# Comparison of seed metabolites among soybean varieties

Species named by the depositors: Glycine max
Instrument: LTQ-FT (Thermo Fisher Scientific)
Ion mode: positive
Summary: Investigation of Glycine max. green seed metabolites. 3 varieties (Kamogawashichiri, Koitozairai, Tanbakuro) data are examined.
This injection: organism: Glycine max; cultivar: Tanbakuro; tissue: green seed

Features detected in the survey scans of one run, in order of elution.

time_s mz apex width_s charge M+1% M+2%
3210 871.650 1.4e3 29 - - -
3210 377.033 8.0e2 13 - - -
3212 1133.707 1.3e3 22 - - -
3212 435.789 1.2e3 92 - - -
3212 379.028 8.9e2 40 - - -
3212 665.496 8.1e2 28 - - -
3215 1123.509 3.5e3 150 - - -
3215 872.555 3.3e3 175 1 46 -
3215 1140.745 2.0e3 61 - - -
3215 1124.825 1.4e3 158 - - -
3215 436.283 1.1e3 130 - - -
3215 1123.900 1.0e3 62 - - -
3217 1119.696 3.6e3 31 1 33 -
3217 871.472 2.3e3 108 - - -
3217 462.395 1.6e3 29 - - -
3217 807.388 1.1e3 10 - - -
3217 609.242 7.1e2 16 - - -
3220 666.529 2.4e3 53 - - -
3220 808.380 2.3e3 48 1 56 -
3220 308.001 1.5e3 91 - - -
3220 1103.756 1.1e3 33 - - -
3220 236.177 7.8e2 18 - - -
3223 304.641 1.2e3 23 - - -
3223 562.321 9.7e2 51 - - -
3225 872.604 3.4e3 196 - - -
3225 1125.714 1.8e3 18 - - -
3225 380.023 1.6e3 147 - - -
3225 1102.618 1.3e3 36 - - -
3225 188.017 1.2e3 94 - - -
3225 1125.560 1.0e3 46 - - -
3228 378.016 2.7e3 26 - - -
3228 1102.605 1.2e3 30 - - -
3228 609.267 9.4e2 32 - - -
3228 897.660 8.5e2 15 - - -
3230 1119.831 1.4e3 40 - - -
3230 710.486 1.0e3 36 - - -
3230 380.013 8.7e2 23 - - -
3230 379.031 8.4e2 75 - - -
3230 885.503 7.9e2 26 - - -
3233 1101.787 2.4e3 94 - - -
